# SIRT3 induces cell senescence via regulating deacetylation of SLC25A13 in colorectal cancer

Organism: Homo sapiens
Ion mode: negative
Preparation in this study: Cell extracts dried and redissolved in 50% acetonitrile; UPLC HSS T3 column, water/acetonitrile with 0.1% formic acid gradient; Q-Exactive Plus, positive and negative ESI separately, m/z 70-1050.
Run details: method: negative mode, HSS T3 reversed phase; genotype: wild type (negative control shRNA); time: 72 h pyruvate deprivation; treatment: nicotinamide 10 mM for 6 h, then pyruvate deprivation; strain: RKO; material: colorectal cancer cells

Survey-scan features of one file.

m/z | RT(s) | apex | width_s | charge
313.043 | 54 | 4.0e6 | 7 | -
274.839 | 54 | 3.9e6 | 8 | -
217.047 | 54 | 3.7e6 | 3 | -
197.969 | 54 | 3.4e6 | 7 | -
165.039 | 54 | 3.1e6 | 3 | -
108.900 | 54 | 3.0e6 | 11 | -
283.944 | 54 | 2.9e6 | 3 | -
168.041 | 54 | 2.3e6 | 5 | -
227.982 | 54 | 2.3e6 | 4 | -
168.026 | 54 | 2.3e6 | 3 | -
135.028 | 54 | 2.7e7 | 3 | -
245.042 | 54 | 2.3e7 | 4 | 1
212.885 | 54 | 1.8e7 | 8 | -
300.048 | 54 | 6.9e6 | 6 | -
266.004 | 54 | 6.3e6 | 4 | -
248.862 | 54 | 4.4e6 | 8 | -
354.071 | 54 | 3.6e6 | 5 | -
152.994 | 54 | 3.5e6 | 4 | -
450.758 | 54 | 2.8e6 | 7 | -
448.761 | 54 | 2.6e6 | 6 | -
345.944 | 54 | 2.2e6 | 3 | -
216.879 | 54 | 2.1e6 | 7 | -
154.926 | 55 | 6.0e7 | 7 | -
132.944 | 55 | 3.5e7 | 7 | -
274.886 | 55 | 1.8e7 | 6 | -
332.844 | 55 | 1.1e7 | 7 | -
134.941 | 55 | 1.1e7 | 6 | -
334.841 | 55 | 6.4e6 | 7 | -
392.800 | 55 | 5.5e6 | 8 | -
390.803 | 55 | 5.4e6 | 6 | -
164.037 | 55 | 5.2e6 | 3 | -
452.803 | 55 | 3.6e6 | 8 | -
316.980 | 55 | 2.7e6 | 6 | -
171.005 | 55 | 2.6e6 | 17 | -
256.058 | 56 | 2.2e8 | 5 | 1
96.968 | 56 | 1.4e8 | 4 | -
78.957 | 56 | 6.8e7 | 5 | -
216.927 | 56 | 2.7e7 | 6 | -
156.923 | 56 | 2.0e7 | 7 | -
194.945 | 56 | 1.8e7 | 5 | -
336.886 | 56 | 1.2e7 | 5 | -
259.021 | 56 | 1.1e7 | 16 | 1
176.934 | 56 | 8.0e6 | 5 | -
314.904 | 56 | 8.0e6 | 5 | -
394.844 | 56 | 6.5e6 | 7 | -
276.883 | 56 | 5.9e6 | 7 | -
198.916 | 56 | 5.5e6 | 6 | -
283.077 | 56 | 4.0e6 | 3 | -
456.844 | 56 | 3.6e6 | 4 | -
229.010 | 56 | 3.6e6 | 17 | -
136.916 | 56 | 3.0e6 | 7 | -
434.862 | 56 | 2.7e6 | 6 | -
356.118 | 56 | 2.3e6 | 3 | -
166.973 | 57 | 7.5e6 | 7 | -
252.904 | 57 | 3.8e6 | 6 | -
304.043 | 57 | 2.1e6 | 4 | -
308.097 | 58 | 5.8e7 | 4 | 1
185.020 | 58 | 1.6e7 | 4 | 1
366.056 | 58 | 8.9e6 | 3 | 1
250.092 | 58 | 6.4e6 | 3 | -
344.074 | 58 | 5.6e6 | 3 | -
428.055 | 58 | 4.9e6 | 3 | 1
406.074 | 58 | 4.2e6 | 4 | -
486.014 | 58 | 2.2e6 | 4 | -
424.014 | 58 | 2.1e6 | 3 | -
176.055 | 59 | 2.9e7 | 3 | 1
166.037 | 59 | 1.4e7 | 3 | -
211.000 | 59 | 9.2e6 | 3 | -
269.053 | 59 | 8.5e6 | 3 | -
158.044 | 59 | 7.9e6 | 4 | -
190.070 | 59 | 7.6e6 | 3 | -
318.058 | 59 | 6.6e6 | 5 | -
425.079 | 59 | 5.7e6 | 3 | -
565.045 | 59 | 4.8e6 | 3 | -
168.034 | 59 | 4.6e6 | 3 | -
445.051 | 59 | 4.1e6 | 3 | -
203.066 | 59 | 4.1e6 | 3 | -
188.019 | 59 | 3.0e6 | 3 | -
233.076 | 59 | 2.9e6 | 3 | -
280.102 | 59 | 2.8e6 | 3 | -
261.072 | 59 | 2.6e6 | 3 | -
111.018 | 59 | 2.4e6 | 3 | -
213.016 | 59 | 2.4e6 | 8 | -
377.084 | 59 | 2.2e6 | 4 | -
266.087 | 59 | 2.1e6 | 3 | -
606.072 | 59 | 3.6e8 | 3 | 1
133.012 | 59 | 6.8e7 | 5 | 1
628.053 | 59 | 4.3e7 | 3 | 1
726.030 | 59 | 1.5e7 | 3 | 1
160.060 | 59 | 1.1e7 | 3 | -
160.840 | 59 | 1.0e7 | 19 | -
162.837 | 59 | 1.0e7 | 19 | -
748.012 | 59 | 8.9e6 | 3 | 1
686.012 | 59 | 8.8e6 | 4 | 1
579.024 | 59 | 5.7e6 | 3 | -
164.834 | 59 | 3.8e6 | 11 | -
380.985 | 59 | 3.3e6 | 3 | -
367.134 | 59 | 2.3e6 | 6 | -
134.941 | 60 | 9.6e6 | 13 | -
80.973 | 60 | 2.4e6 | 20 | -
